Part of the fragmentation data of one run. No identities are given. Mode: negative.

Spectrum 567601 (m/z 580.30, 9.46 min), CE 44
152.99|10%;168.04|7%;224.06|30%;242.07|5%;303.22|5%;305.24|65%;306.24|16%;307.20|6%;307.26|100%;308.26|18%

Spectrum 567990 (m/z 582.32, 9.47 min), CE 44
137.18|3%;152.99|6%;168.04|7%;224.06|16%;305.24|10%;306.24|3%;307.26|100%;308.26|16%;309.27|9%;358.99|4%

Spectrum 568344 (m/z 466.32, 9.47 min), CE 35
160.84|19%;162.83|18%;168.04|100%;278.98|31%;377.24|69%;378.24|23%;423.35|15%;431.35|16%;448.34|17%;466.32|73%

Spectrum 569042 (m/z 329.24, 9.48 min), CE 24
118.99|62%;147.73|57%;159.02|48%;160.98|53%;178.17|55%;216.99|99%;226.99|48%;244.97|82%;290.98|100%;328.93|48%

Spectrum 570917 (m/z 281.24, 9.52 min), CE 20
104.42|4%;197.00|4%;214.99|6%;216.97|5%;218.98|5%;232.98|7%;254.98|5%;264.98|4%;281.21|12%;281.24|100%

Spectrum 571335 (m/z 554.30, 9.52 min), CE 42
152.99|7%;168.04|5%;224.06|19%;242.07|4%;269.24|8%;279.23|19%;280.23|3%;281.24|65%;282.25|12%;283.26|100%

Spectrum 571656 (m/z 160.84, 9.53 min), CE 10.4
116.92|22%;118.02|30%;122.98|17%;127.86|16%;134.04|25%;143.86|7%;160.84|100%

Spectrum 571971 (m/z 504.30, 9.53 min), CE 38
152.99|5%;168.04|6%;224.06|15%;242.07|3%;279.23|14%;280.23|2%;281.24|48%;282.24|10%;283.26|100%;309.27|1%

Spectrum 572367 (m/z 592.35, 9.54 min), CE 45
152.99|9%;153.99|5%;224.06|14%;279.22|5%;283.24|5%;307.26|100%;308.26|28%;309.27|34%;310.27|5%;346.98|4%

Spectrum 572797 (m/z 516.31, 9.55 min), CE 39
168.04|87%;224.06|15%;241.21|8%;295.26|7%;328.98|9%;377.24|63%;395.25|11%;466.26|9%;466.32|100%;467.33|28%

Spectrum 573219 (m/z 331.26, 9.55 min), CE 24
186.99|28%;192.99|22%;264.98|50%;266.97|23%;273.00|28%;291.97|24%;294.96|29%;312.99|28%;314.99|24%;331.26|100%

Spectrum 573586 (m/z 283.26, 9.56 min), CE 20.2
137.00|5%;160.99|4%;178.99|9%;244.97|5%;246.96|4%;264.99|6%;265.00|5%;266.98|6%;282.97|7%;283.26|100%

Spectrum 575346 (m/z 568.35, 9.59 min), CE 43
152.97|1%;152.99|3%;168.04|3%;224.04|1%;224.06|10%;242.06|1%;283.26|100%;284.26|19%;285.26|3%

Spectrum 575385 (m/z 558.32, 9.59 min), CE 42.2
152.99|2%;168.04|3%;224.06|7%;242.07|1%;281.24|2%;283.26|100%;284.22|1%;284.26|18%;285.26|1%

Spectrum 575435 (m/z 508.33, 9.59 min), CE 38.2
132.10|1%;152.99|4%;168.04|3%;169.04|2%;224.06|10%;242.07|3%;283.26|100%;284.26|20%;285.26|2%

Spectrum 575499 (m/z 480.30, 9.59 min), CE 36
140.01|4%;152.99|5%;168.03|4%;196.02|4%;196.03|5%;224.06|6%;255.23|100%;256.23|12%;283.26|33%;284.26|8%

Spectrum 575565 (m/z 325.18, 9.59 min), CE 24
119.05|4%;120.04|2%;171.00|2%;183.01|47%;184.01|10%;185.01|3%;197.02|4%;211.02|2%;212.03|2%;325.18|100%

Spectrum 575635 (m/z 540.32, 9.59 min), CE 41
122.98|2%;152.99|3%;168.04|5%;223.03|1%;224.06|10%;242.06|2%;255.23|100%;256.18|2%;256.23|14%;269.24|2%

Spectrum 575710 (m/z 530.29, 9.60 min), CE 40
152.99|3%;168.04|5%;224.07|7%;242.07|1%;255.23|100%;256.23|16%;307.26|2%

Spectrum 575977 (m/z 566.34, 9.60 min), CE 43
152.99|4%;168.04|3%;224.06|9%;242.07|2%;281.24|6%;282.24|2%;283.26|100%;284.26|20%

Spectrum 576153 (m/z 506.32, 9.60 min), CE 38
152.99|3%;168.04|4%;224.06|10%;242.07|2%;281.24|8%;282.25|2%;283.26|100%;284.21|1%;284.26|20%

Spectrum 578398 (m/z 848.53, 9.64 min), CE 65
119.05|3%;139.04|1%;183.01|12%;184.01|3%;191.13|1%;283.26|2%;325.18|100%;326.18|26%;327.18|10%;328.18|2%

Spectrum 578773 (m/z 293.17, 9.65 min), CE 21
168.98|6%;184.01|7%;193.15|6%;220.14|5%;237.09|6%;250.98|5%;272.97|7%;275.00|5%;292.98|6%;293.17|100%

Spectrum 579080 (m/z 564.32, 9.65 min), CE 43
152.99|4%;168.04|4%;224.06|9%;242.07|2%;279.23|7%;280.23|2%;281.24|14%;282.25|4%;283.26|100%

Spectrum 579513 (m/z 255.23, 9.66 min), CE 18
177.02|10%;190.98|14%;192.98|19%;210.97|8%;234.96|9%;237.00|9%;238.98|18%;254.99|11%;255.05|7%;255.23|100%

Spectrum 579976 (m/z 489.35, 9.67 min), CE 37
113.09|26%;160.84|81%;162.84|19%;168.04|100%;195.10|18%;373.26|19%;375.28|28%;403.25|26%;473.35|24%;489.35|18%

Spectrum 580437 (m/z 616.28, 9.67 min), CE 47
152.99|61%;155.10|43%;168.98|43%;224.06|100%;280.97|43%;283.21|39%;283.26|77%;331.25|81%;378.97|43%;414.97|42%

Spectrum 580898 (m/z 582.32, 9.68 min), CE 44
152.99|5%;168.04|7%;224.06|17%;242.08|5%;297.27|5%;306.24|4%;307.26|100%;308.26|22%;309.27|97%;310.27|16%

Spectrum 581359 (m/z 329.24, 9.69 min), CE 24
159.00|47%;167.00|51%;179.17|67%;186.01|47%;240.97|41%;240.98|69%;262.99|44%;290.98|66%;310.98|100%;329.21|62%

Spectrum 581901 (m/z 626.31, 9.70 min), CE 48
102.95|100%;103.00|3%;104.95|28%;154.89|4%;180.98|3%;283.26|11%;291.11|3%;301.00|4%;319.93|4%;364.99|4%

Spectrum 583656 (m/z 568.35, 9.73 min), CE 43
152.99|5%;168.04|4%;224.06|8%;225.07|2%;283.26|100%;283.35|1%;284.26|19%;285.26|1%

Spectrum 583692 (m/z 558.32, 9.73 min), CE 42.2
152.99|2%;168.04|3%;224.06|9%;242.07|2%;283.26|100%;283.34|2%;284.26|22%;285.27|2%

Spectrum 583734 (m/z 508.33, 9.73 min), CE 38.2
152.99|4%;168.04|5%;224.04|1%;224.06|8%;225.06|1%;242.07|3%;283.26|100%;283.34|1%;284.26|18%;285.26|3%

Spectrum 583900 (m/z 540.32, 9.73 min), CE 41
134.98|4%;152.99|3%;168.04|6%;224.06|8%;242.07|2%;255.23|100%;256.23|23%;257.23|3%;492.33|2%;507.37|2%

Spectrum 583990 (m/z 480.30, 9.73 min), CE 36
152.99|4%;168.04|4%;196.03|4%;224.06|7%;242.07|3%;255.23|100%;256.23|21%;257.23|2%;283.26|28%;284.26|4%

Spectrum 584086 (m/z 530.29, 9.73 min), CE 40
108.82|1%;143.30|1%;152.99|2%;168.04|6%;224.06|11%;242.07|2%;255.23|100%;256.23|16%;257.23|1%;308.26|2%

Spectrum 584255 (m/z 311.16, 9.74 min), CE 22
119.05|7%;149.09|4%;170.00|5%;183.01|45%;184.01|22%;197.02|3%;198.02|5%;255.23|3%;292.99|3%;311.16|100%

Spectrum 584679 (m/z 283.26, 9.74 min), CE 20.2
160.98|6%;178.99|5%;217.99|6%;239.23|7%;240.96|5%;242.95|5%;244.97|5%;265.00|5%;266.98|8%;283.26|100%

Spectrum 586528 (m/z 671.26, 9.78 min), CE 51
148.86|100%;163.01|52%;192.98|34%;304.97|32%;382.98|38%;388.92|39%;392.97|32%;463.98|30%;511.97|33%;534.92|30%

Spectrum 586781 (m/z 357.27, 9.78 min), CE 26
129.07|54%;149.13|94%;209.15|61%;241.97|54%;244.97|56%;278.93|59%;290.98|93%;318.97|70%;338.98|76%;357.27|100%

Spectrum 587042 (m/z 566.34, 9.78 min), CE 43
152.99|2%;168.04|4%;224.06|9%;242.07|2%;281.24|2%;283.26|100%;284.26|19%

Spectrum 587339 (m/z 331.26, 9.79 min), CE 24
133.99|23%;162.99|26%;204.99|26%;234.98|37%;257.01|24%;257.97|28%;274.99|23%;282.94|31%;331.20|22%;331.26|100%

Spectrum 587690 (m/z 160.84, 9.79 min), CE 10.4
118.02|100%;118.99|12%;119.03|26%;120.93|29%;125.93|31%;140.99|26%;160.83|79%;161.02|81%;161.23|13%

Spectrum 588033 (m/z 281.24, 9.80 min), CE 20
129.11|8%;196.99|8%;204.97|8%;204.98|10%;216.98|11%;244.98|9%;264.98|7%;265.25|7%;280.99|9%;281.24|100%

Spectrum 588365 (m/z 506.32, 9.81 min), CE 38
152.99|3%;168.04|5%;224.06|8%;242.07|2%;281.24|3%;283.26|100%;284.26|21%

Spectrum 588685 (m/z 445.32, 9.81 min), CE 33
162.83|100%;164.83|29%;205.15|13%;383.32|14%;401.33|15%;403.35|31%;404.35|18%;427.31|14%;429.33|21%;445.32|15%

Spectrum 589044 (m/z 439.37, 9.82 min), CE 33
141.12|26%;160.84|30%;162.83|9%;171.09|13%;185.11|100%;186.11|10%;279.23|29%;281.24|32%;297.23|9%;439.36|20%

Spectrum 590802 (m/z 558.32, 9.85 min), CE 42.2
152.99|3%;168.04|3%;224.06|10%;283.26|100%;283.34|2%;284.26|19%;285.26|1%

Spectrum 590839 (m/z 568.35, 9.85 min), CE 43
152.99|5%;168.04|5%;224.06|8%;242.07|1%;283.26|100%;283.35|1%;284.26|17%;285.26|1%

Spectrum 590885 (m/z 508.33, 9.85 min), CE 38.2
152.99|4%;168.04|5%;224.06|7%;242.07|1%;283.26|100%;284.26|19%;285.26|2%

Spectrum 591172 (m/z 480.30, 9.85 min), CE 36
152.99|6%;168.04|8%;196.03|4%;213.15|3%;224.06|10%;225.06|3%;255.23|100%;256.23|15%;283.26|7%;284.26|3%

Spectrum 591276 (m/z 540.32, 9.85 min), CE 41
137.63|2%;168.04|10%;224.05|5%;242.07|2%;255.23|100%;256.23|14%;257.23|3%;269.23|2%;315.24|2%;316.25|4%

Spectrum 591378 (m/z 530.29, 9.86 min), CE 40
152.99|3%;168.04|4%;224.06|8%;225.07|2%;242.08|1%;255.23|100%;256.23|18%

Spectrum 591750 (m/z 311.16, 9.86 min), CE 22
111.00|3%;119.04|6%;149.09|5%;183.01|48%;184.01|10%;185.00|4%;198.99|3%;211.04|4%;247.20|4%;311.16|100%

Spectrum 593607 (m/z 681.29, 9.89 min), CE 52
149.00|42%;205.15|50%;265.00|37%;285.12|74%;355.16|33%;419.99|39%;447.12|100%;448.11|40%;451.95|38%;653.29|44%

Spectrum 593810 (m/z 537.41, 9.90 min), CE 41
224.06|11%;242.07|3%;255.23|100%;256.23|3%;297.24|3%;315.25|19%;316.25|3%;519.39|5%;520.40|3%;537.40|4%

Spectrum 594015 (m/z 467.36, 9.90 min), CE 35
141.12|17%;160.83|16%;187.13|18%;215.16|17%;263.23|28%;405.37|20%;423.38|32%;449.35|100%;450.36|38%;467.37|47%

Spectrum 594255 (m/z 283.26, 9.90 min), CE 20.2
100.86|6%;129.10|6%;181.00|6%;200.99|6%;202.99|7%;216.98|6%;217.98|6%;262.98|6%;266.98|6%;283.26|100%

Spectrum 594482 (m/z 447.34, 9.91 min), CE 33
162.83|27%;164.83|60%;385.34|23%;403.35|100%;404.35|36%;405.36|21%;429.33|68%;430.33|21%;431.34|78%;447.34|55%

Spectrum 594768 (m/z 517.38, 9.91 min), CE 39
113.09|22%;160.84|100%;162.83|53%;168.04|21%;473.39|23%;481.36|21%;499.36|39%;501.38|26%;502.39|20%;517.38|36%

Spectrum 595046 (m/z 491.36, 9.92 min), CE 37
143.06|39%;160.84|71%;162.83|43%;168.04|100%;251.20|38%;267.19|60%;269.24|55%;447.37|44%;475.37|62%;491.27|47%

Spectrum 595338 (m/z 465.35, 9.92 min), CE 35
113.09|13%;141.12|14%;243.19|13%;251.20|14%;263.23|15%;279.23|13%;421.36|21%;423.38|25%;449.35|100%;450.36|31%

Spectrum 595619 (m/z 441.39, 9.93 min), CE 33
141.12|22%;160.84|74%;162.83|15%;185.11|11%;281.24|65%;282.24|15%;297.24|15%;401.33|13%;441.33|10%;441.39|100%

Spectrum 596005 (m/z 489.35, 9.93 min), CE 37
113.09|51%;140.01|42%;143.07|34%;160.84|67%;249.18|100%;251.20|40%;297.23|38%;473.33|38%;473.35|37%;489.27|50%

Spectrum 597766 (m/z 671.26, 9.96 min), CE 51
255.23|26%;290.98|24%;294.99|25%;297.98|23%;336.95|29%;376.99|100%;414.97|61%;419.26|37%;473.27|67%;636.30|30%

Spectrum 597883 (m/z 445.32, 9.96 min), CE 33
160.84|13%;162.83|100%;379.14|10%;401.34|12%;402.34|15%;403.35|25%;404.35|10%;427.31|10%;429.33|16%;431.34|11%

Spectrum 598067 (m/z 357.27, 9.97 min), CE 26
136.98|46%;149.13|41%;172.98|44%;202.99|42%;223.01|38%;229.99|67%;254.98|100%;263.02|41%;294.99|41%;357.27|44%

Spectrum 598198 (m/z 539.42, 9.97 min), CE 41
168.04|7%;179.18|3%;224.06|8%;255.23|100%;256.23|14%;297.24|9%;298.24|3%;313.23|5%;315.25|36%;316.25|10%

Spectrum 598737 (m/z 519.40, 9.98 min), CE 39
160.84|16%;162.84|100%;181.11|12%;297.27|26%;457.40|15%;483.37|13%;501.38|24%;502.39|15%;503.40|14%;519.39|11%

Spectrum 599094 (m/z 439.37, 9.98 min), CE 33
141.12|35%;160.84|24%;171.10|18%;185.11|62%;186.12|9%;279.22|9%;281.24|100%;282.25|19%;297.24|18%;439.37|10%

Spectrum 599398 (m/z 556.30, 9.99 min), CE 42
152.99|2%;168.04|3%;224.06|10%;242.08|2%;279.22|1%;281.24|5%;282.25|1%;283.26|100%;284.26|15%

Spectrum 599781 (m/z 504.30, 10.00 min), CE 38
152.99|4%;168.04|6%;224.06|12%;242.06|1%;279.23|24%;280.23|6%;281.24|17%;282.24|4%;283.26|100%

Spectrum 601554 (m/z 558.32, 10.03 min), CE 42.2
152.98|1%;168.04|3%;224.06|12%;225.07|2%;242.08|1%;281.24|2%;283.26|100%;284.26|21%;285.25|2%

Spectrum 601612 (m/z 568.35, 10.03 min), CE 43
108.70|2%;152.99|4%;168.04|5%;224.06|9%;225.07|3%;283.26|100%;284.22|2%;284.26|20%;285.27|2%;316.24|1%

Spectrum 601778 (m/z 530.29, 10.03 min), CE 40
152.99|2%;168.04|4%;169.04|1%;224.06|7%;242.07|2%;255.23|100%;256.23|19%;257.23|2%;302.98|1%;480.30|2%

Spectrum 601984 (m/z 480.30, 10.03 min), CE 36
152.99|6%;168.04|3%;187.06|2%;224.06|7%;252.98|2%;255.23|100%;256.23|25%;283.26|3%;424.34|2%;429.31|2%

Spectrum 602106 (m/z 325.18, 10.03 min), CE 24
160.98|3%;183.01|47%;184.01|13%;184.99|3%;185.02|5%;186.01|3%;197.02|4%;281.12|3%;282.99|3%;325.18|100%

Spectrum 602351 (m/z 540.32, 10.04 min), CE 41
126.10|3%;152.99|4%;168.04|5%;224.06|4%;242.07|4%;255.23|100%;256.23|19%;298.24|3%;315.25|6%;316.25|8%

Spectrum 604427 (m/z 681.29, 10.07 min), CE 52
137.00|57%;149.00|98%;168.04|65%;252.99|75%;285.12|79%;315.24|83%;355.17|62%;374.98|70%;385.17|100%;447.12|93%

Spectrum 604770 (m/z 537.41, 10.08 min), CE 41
152.99|3%;224.06|9%;255.23|100%;256.23|6%;297.23|5%;315.25|37%;316.25|8%;333.27|3%;475.41|4%;537.40|4%

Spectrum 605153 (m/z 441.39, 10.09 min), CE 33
141.12|32%;160.84|23%;162.83|20%;171.10|12%;185.12|18%;281.24|60%;282.24|13%;297.24|12%;401.33|15%;441.39|100%

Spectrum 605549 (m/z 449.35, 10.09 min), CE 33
255.23|34%;387.36|44%;388.36|28%;405.36|99%;406.37|40%;431.34|100%;432.35|43%;433.35|43%;434.36|35%;449.35|40%

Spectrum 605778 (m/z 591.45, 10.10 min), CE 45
171.10|84%;201.11|100%;211.13|62%;277.21|67%;279.23|59%;309.27|75%;315.25|56%;557.45|71%;573.44|91%;575.46|90%

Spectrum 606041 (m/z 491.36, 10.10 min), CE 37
168.04|69%;169.16|98%;197.18|63%;225.22|66%;249.18|70%;267.19|58%;271.22|72%;279.22|61%;297.24|100%;449.39|75%

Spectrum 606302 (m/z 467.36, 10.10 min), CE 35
113.09|26%;141.09|29%;169.12|24%;187.13|27%;297.24|40%;406.37|33%;423.38|51%;449.35|100%;450.35|44%;467.37|50%

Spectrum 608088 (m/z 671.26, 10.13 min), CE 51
150.88|100%;176.07|82%;305.03|58%;367.14|73%;379.01|59%;473.28|65%;474.25|69%;483.33|67%;635.19|69%;635.26|64%

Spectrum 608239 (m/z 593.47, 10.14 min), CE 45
171.10|59%;277.21|54%;279.23|98%;297.24|74%;311.29|82%;315.25|72%;557.45|76%;575.45|100%;576.46|55%;593.47|94%

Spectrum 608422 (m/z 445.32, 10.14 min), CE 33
162.84|100%;240.98|18%;279.23|18%;385.34|28%;401.34|33%;403.32|27%;403.35|66%;405.37|18%;429.32|26%;431.35|45%

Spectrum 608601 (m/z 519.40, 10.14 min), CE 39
160.84|60%;162.83|63%;297.23|57%;391.31|52%;459.42|55%;475.41|53%;501.39|100%;503.38|71%;503.40|74%;519.39|87%

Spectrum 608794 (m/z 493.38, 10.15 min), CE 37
169.15|67%;197.15|70%;213.14|48%;215.16|70%;225.22|96%;271.22|80%;279.22|100%;297.24|65%;478.39|49%;493.38|51%

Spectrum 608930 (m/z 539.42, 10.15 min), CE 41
152.99|4%;168.04|3%;224.06|11%;242.08|3%;255.23|100%;256.23|11%;279.22|3%;297.24|4%;315.25|16%;316.25|6%

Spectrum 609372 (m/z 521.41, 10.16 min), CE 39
113.09|47%;162.83|53%;164.83|43%;347.32|52%;391.32|65%;403.31|67%;459.41|81%;503.40|100%;504.40|67%;521.39|44%

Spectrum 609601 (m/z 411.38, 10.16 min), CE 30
127.11|3%;141.12|5%;152.99|3%;240.97|3%;279.22|3%;284.99|3%;306.98|4%;353.99|2%;365.36|3%;411.38|100%

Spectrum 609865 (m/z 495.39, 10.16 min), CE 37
157.08|24%;169.16|65%;179.14|20%;197.15|43%;215.16|70%;279.22|70%;297.24|100%;434.40|20%;477.38|34%;495.39|53%

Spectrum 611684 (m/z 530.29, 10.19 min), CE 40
152.99|4%;168.04|4%;224.06|8%;242.07|5%;255.23|100%;256.23|19%;257.23|2%

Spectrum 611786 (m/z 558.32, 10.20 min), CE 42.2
152.99|4%;168.04|3%;223.79|1%;224.06|10%;225.07|2%;242.07|4%;269.99|1%;281.24|4%;283.26|100%;284.26|15%

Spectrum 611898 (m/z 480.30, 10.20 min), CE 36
152.99|6%;168.03|6%;224.06|14%;243.08|4%;252.98|4%;255.18|5%;255.23|100%;256.23|32%;270.97|3%;284.27|4%

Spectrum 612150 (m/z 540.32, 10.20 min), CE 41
152.99|2%;168.04|3%;224.06|8%;225.18|2%;242.07|2%;255.23|100%;256.23|18%;287.22|2%;315.25|2%;316.25|2%

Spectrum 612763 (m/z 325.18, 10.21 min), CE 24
101.00|2%;147.00|2%;183.01|45%;184.01|15%;185.02|3%;190.99|2%;197.02|3%;223.21|3%;280.98|2%;325.18|100%

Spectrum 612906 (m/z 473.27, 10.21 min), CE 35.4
205.15|9%;206.16|2%;279.22|2%;429.36|1%;431.38|1%;455.34|2%;457.24|5%;457.36|2%;458.25|2%;473.27|100%

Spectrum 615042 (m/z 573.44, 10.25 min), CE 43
127.07|44%;171.10|60%;181.12|93%;279.23|73%;403.35|44%;555.42|64%;556.43|45%;557.45|76%;558.46|47%;573.44|100%

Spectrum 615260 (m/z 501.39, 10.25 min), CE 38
224.06|11%;279.22|100%;441.40|11%;457.39|11%;459.41|10%;483.37|22%;484.38|12%;485.39|25%;486.40|13%;501.38|9%

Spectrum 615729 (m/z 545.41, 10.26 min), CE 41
113.09|100%;143.07|82%;168.04|55%;267.19|79%;417.33|44%;429.32|78%;483.41|44%;527.40|63%;528.40|39%;545.41|56%

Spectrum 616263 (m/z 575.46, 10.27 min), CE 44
157.08|37%;171.09|37%;181.12|65%;195.13|28%;303.23|100%;403.35|31%;495.44|29%;557.44|60%;559.46|40%;575.46|62%

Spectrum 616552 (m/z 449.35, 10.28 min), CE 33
387.35|36%;405.37|59%;408.38|29%;431.32|28%;431.35|37%;433.36|100%;434.34|29%;435.36|31%;449.36|31%;449.39|29%

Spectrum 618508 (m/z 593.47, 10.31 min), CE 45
279.23|100%;281.24|27%;297.24|76%;313.23|33%;315.25|87%;316.25|30%;575.46|37%;577.47|35%;578.48|33%;593.47|30%

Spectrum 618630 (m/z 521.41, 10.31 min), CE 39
143.07|42%;225.21|64%;269.20|44%;403.32|82%;459.42|55%;460.41|43%;477.42|38%;485.39|38%;503.40|88%;521.41|100%

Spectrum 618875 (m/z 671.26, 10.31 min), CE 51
165.08|42%;198.99|41%;276.92|51%;350.98|41%;378.97|43%;382.99|48%;397.31|62%;466.95|47%;615.46|98%;635.27|100%

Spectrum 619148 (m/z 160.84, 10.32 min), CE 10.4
115.00|17%;119.01|19%;127.67|10%;143.89|17%;160.82|49%;160.84|100%

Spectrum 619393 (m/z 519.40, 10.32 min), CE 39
225.21|35%;249.18|43%;251.23|100%;267.19|34%;271.22|26%;297.24|99%;298.24|41%;347.33|29%;459.41|30%;503.40|43%

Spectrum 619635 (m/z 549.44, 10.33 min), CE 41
113.09|50%;271.22|47%;277.21|42%;295.22|50%;419.34|57%;433.36|55%;505.45|51%;531.43|100%;533.44|73%;549.44|53%

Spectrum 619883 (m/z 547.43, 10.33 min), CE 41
113.09|68%;162.84|51%;271.22|69%;277.21|55%;297.24|49%;419.34|43%;431.34|52%;433.36|84%;487.44|69%;531.43|100%

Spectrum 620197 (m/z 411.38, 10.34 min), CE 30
152.99|6%;154.13|5%;200.98|6%;266.97|6%;302.98|6%;306.98|7%;328.98|5%;352.97|5%;366.98|6%;411.37|100%

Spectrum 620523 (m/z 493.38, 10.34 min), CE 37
169.15|16%;197.15|32%;215.16|14%;225.22|100%;253.21|13%;271.22|86%;272.23|25%;279.23|20%;297.24|29%;477.39|27%

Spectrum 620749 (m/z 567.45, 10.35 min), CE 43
201.11|19%;224.06|14%;225.22|41%;253.21|17%;271.22|33%;279.23|12%;283.26|100%;297.24|18%;313.23|15%;315.25|32%

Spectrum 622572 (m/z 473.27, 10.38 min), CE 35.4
201.89|1%;205.15|11%;206.16|2%;244.99|1%;411.35|1%;455.34|2%;457.24|6%;458.25|1%;473.27|100%;473.35|1%

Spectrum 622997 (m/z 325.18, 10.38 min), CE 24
119.05|8%;149.09|3%;183.01|39%;184.01|9%;185.01|4%;197.01|2%;226.99|2%;284.99|3%;325.12|5%;325.18|100%

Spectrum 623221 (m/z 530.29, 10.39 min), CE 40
152.99|3%;168.04|2%;224.06|5%;242.08|2%;253.21|2%;255.23|100%;256.23|14%;257.24|2%;473.27|2%;512.42|2%

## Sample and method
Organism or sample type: Homo sapiens
MS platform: Agilent 6550 QTOF
Study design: Case-control metabolomics of follicular fluid from women undergoing IVF, comparing women with unexplained infertility to controls whose male partners had abnormal semen parameters. Samples were analysed by HILIC and reversed-phase LC-MS/MS in positive and negative modes.
Material: follicular fluid
Method: RPLC negative mode
Run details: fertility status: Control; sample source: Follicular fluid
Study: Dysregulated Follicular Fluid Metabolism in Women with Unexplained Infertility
